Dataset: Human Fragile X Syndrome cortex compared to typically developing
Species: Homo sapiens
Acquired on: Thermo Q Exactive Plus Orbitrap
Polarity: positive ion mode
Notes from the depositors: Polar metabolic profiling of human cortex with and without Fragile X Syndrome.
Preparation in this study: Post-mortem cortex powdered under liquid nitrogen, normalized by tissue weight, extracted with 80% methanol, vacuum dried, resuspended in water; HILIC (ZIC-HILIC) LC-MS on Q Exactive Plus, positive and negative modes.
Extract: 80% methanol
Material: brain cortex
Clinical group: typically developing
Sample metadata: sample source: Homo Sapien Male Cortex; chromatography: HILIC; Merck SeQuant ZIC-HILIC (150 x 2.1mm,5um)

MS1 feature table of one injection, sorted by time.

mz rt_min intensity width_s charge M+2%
140.126 5.30 1.6e5 83 - -
373.189 5.30 1.5e5 28 - -
346.197 5.30 1.3e5 41 - -
377.141 5.30 1.3e5 10 - -
173.128 5.30 8.2e4 18 - -
488.286 5.30 5.9e4 10 - -
176.005 5.32 2.2e5 30 - -
159.021 5.32 1.7e5 13 - -
81.045 5.32 8.2e4 13 - -
219.170 5.32 8.1e4 8 - -
87.094 5.35 2.9e5 7 - -
150.057 5.35 1.4e5 7 - -
377.117 5.35 1.1e5 21 - -
426.147 5.35 1.1e5 10 - -
246.108 5.37 7.3e5 37 1 -
132.106 5.39 7.1e5 21 - -
144.982 5.39 3.8e5 16 - -
98.097 5.39 2.2e5 33 - -
153.074 5.39 7.5e4 8 - -
240.107 5.39 5.3e4 13 - -
133.099 5.42 4.7e5 25 - -
204.113 5.42 3.5e5 20 - -
86.100 5.42 3.4e5 10 - -
136.076 5.42 2.0e5 43 - -
86.102 5.42 1.9e5 8 - -
132.089 5.42 1.6e5 8 - -
204.136 5.42 1.5e5 20 - -
132.053 5.42 1.2e5 14 - -
416.260 5.42 8.3e4 18 - -
124.076 5.42 5.9e4 18 - -
228.098 5.44 3.7e5 37 - -
132.117 5.44 2.7e5 10 - -
302.218 5.44 2.0e5 27 - -
202.118 5.44 1.3e5 27 - -
204.152 5.44 9.7e4 18 - -
442.228 5.44 7.4e4 16 - -
204.131 5.46 4.2e5 23 - -
428.112 5.46 2.2e5 17 - -
328.096 5.46 1.3e5 37 - -
184.068 5.46 9.6e4 20 - -
85.029 5.49 4.1e5 20 - -
333.115 5.49 1.1e5 14 - -
143.154 5.49 9.6e4 20 - -
283.129 5.49 9.6e4 16 - -
356.191 5.49 6.7e4 16 - -
322.205 5.49 5.9e4 8 - -
140.068 5.51 3.5e5 18 - -
143.041 5.51 1.7e5 21 - -
86.089 5.51 1.1e5 7 - -
118.045 5.51 8.4e4 8 - -
374.203 5.51 8.1e4 16 - -
77.073 5.51 6.6e4 14 - -
121.072 5.53 3.0e5 16 - -
145.049 5.53 2.0e5 33 - -
303.191 5.53 1.4e5 20 - -
156.158 5.53 1.3e5 6 - -
288.191 5.53 8.0e4 8 - -
239.102 5.56 4.5e5 33 - -
204.115 5.56 4.1e5 8 - -
321.202 5.56 3.4e5 14 - -
203.074 5.56 1.4e5 17 - -
286.097 5.56 1.1e5 31 - -
159.149 5.56 7.1e4 30 - -
104.107 5.58 6.2e5 6 - -
177.135 5.58 2.6e5 16 - -
133.134 5.58 1.7e5 13 - -
114.128 5.58 1.0e5 14 - -
293.056 5.58 1.0e5 17 - -
124.036 5.58 9.6e4 17 - -
165.139 5.58 8.1e4 10 - -
193.159 5.58 6.9e4 8 - -
328.136 5.63 4.2e5 24 - -
257.053 5.63 2.5e5 21 - -
514.225 5.63 9.4e4 11 - -
84.045 5.65 5.2e5 14 - -
118.099 5.65 4.9e5 10 - -
509.160 5.65 3.9e5 21 1 -
118.093 5.65 3.8e5 24 - -
271.074 5.65 3.8e5 20 - -
86.094 5.65 3.4e5 27 - -
118.072 5.65 2.7e5 9 - -
86.105 5.65 2.0e5 9 - -
132.119 5.65 1.8e5 20 - -
118.127 5.65 1.7e5 24 - -
87.027 5.65 1.4e5 11 - -
115.076 5.65 9.1e4 13 - -
142.086 5.65 6.2e4 9 - -
118.078 5.68 2.6e5 13 - -
242.083 5.68 1.7e5 26 - -
210.087 5.68 1.3e5 23 - -
79.042 5.68 1.2e5 13 - -
174.112 5.68 9.3e4 20 - -
118.068 5.68 9.0e4 7 - -
118.105 5.68 8.0e4 10 - -
118.095 5.70 3.2e5 23 - -
80.050 5.70 2.1e5 18 - -
576.127 5.70 1.5e5 28 - -
382.146 5.70 1.2e5 13 - -
271.093 5.70 1.1e5 23 - -
400.182 5.70 9.6e4 14 - -
